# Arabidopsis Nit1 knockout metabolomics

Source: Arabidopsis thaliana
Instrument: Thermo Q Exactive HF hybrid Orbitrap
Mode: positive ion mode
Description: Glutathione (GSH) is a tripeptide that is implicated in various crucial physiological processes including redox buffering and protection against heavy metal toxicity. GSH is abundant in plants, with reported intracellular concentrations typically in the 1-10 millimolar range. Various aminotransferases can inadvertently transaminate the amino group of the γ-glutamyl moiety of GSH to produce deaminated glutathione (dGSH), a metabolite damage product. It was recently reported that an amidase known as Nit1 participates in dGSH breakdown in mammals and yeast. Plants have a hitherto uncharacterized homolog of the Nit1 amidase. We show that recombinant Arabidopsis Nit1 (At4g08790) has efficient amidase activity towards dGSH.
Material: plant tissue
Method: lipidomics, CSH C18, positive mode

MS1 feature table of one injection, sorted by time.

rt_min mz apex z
12.08 1113.0116 2.9e6 1
12.08 1035.9662 6.8e5 1
12.08 1128.3178 3.4e6 2
12.08 1013.9042 3.1e6 1
12.08 698.6612 3.1e6 1
12.08 987.8882 1.8e6 1
12.08 896.6751 1.6e6 1
12.08 448.8412 1.3e6 2
12.08 613.5718 1.3e6 1
12.08 1098.8337 1.2e6 2
12.08 149.1327 6.8e5 -
12.08 341.3209 6.6e5 -
12.08 923.8571 6.5e5 -
12.08 897.8417 6.4e5 1
12.08 217.1952 6.4e5 -
12.08 477.4465 6.3e5 -
12.08 1195.1264 5.9e5 1
12.08 252.2326 5.7e5 -
12.08 327.3051 5.5e5 -
12.08 409.3839 5.4e5 -
12.08 415.4307 5.2e5 -
12.08 191.1796 5.0e5 -
12.09 636.6454 1.5e6 1
12.10 214.0743 7.9e5 -
12.10 130.1615 5.7e5 -
12.10 1165.3271 2.8e6 2
12.10 1135.8439 1.1e6 2
12.10 868.6455 5.1e5 -
12.11 131.1626 3.6e6 -
12.11 1053.9360 1.7e6 1
12.11 545.5092 1.1e6 1
12.11 259.2424 5.4e5 -
12.12 766.7239 2.9e6 1
12.12 1027.9205 2.4e6 1
12.12 1074.9960 1.6e6 1
12.12 255.7362 5.6e5 -
12.12 687.6819 2.3e6 1
12.12 932.9167 1.2e6 1
12.12 445.3682 1.2e6 -
12.12 1172.8533 1.1e6 2
12.12 989.9039 8.0e5 1
12.12 704.7083 6.7e5 1
12.12 958.9327 6.3e5 1
12.12 189.1640 5.2e5 -
12.13 535.4307 1.6e6 1
12.13 543.4933 7.3e5 1
12.13 930.9017 5.5e5 1
12.15 1115.0269 3.3e6 1
12.15 896.6752 5.3e5 1
12.16 1036.9802 4.3e6 1
12.16 996.9482 1.4e6 1
12.17 920.9172 5.6e6 1
12.17 970.9332 5.0e6 1
12.17 619.6187 1.9e6 1
12.17 681.6347 1.6e6 1
12.17 613.5718 7.6e5 1
12.17 1015.9204 6.1e5 1
12.17 698.6617 5.7e5 1
12.17 636.6456 5.4e5 -
12.17 446.3717 5.1e5 -
12.18 1081.9680 1.1e6 1
12.18 397.3836 7.3e5 1
12.19 749.6969 2.4e6 1
12.19 766.7234 1.0e6 1
12.19 1055.9512 6.3e5 1
12.20 687.6816 2.2e6 1
12.20 704.7081 7.5e5 1
12.21 1117.0427 1.5e6 1
12.21 1091.0268 2.5e6 1
12.21 1054.0114 1.5e6 1
12.22 1065.0120 1.8e6 1
12.22 279.1527 1.4e6 -
12.23 1038.9962 5.5e6 1
12.23 998.9644 5.3e6 1
12.23 225.2096 1.2e6 -
12.23 613.5716 9.2e5 -
12.23 974.9644 5.6e5 -
12.24 1105.0423 1.3e6 1
12.24 948.9488 1.3e6 1
12.25 1079.0273 3.3e6 1
12.25 1014.9958 2.8e6 1
12.25 749.6969 5.2e5 -
12.26 988.9796 2.9e6 1
12.26 492.4054 1.2e6 -
12.26 1145.0734 8.9e5 1
12.26 397.3835 8.7e5 -
12.26 1119.0584 8.3e5 1
12.27 850.6193 1.3e6 1
12.27 1055.0252 9.2e5 1
12.28 1026.9960 4.3e6 1
12.28 211.1940 1.6e6 1
12.29 1071.9830 5.5e5 1
12.30 976.9808 5.3e5 1
12.30 141.0006 4.6e6 -
12.30 1107.0583 1.5e6 1
12.31 150.0269 5.3e6 -
12.31 279.1740 6.4e5 -
12.31 214.1482 5.2e5 -
12.32 367.3364 1.0e6 1
12.33 1055.0272 2.4e6 1
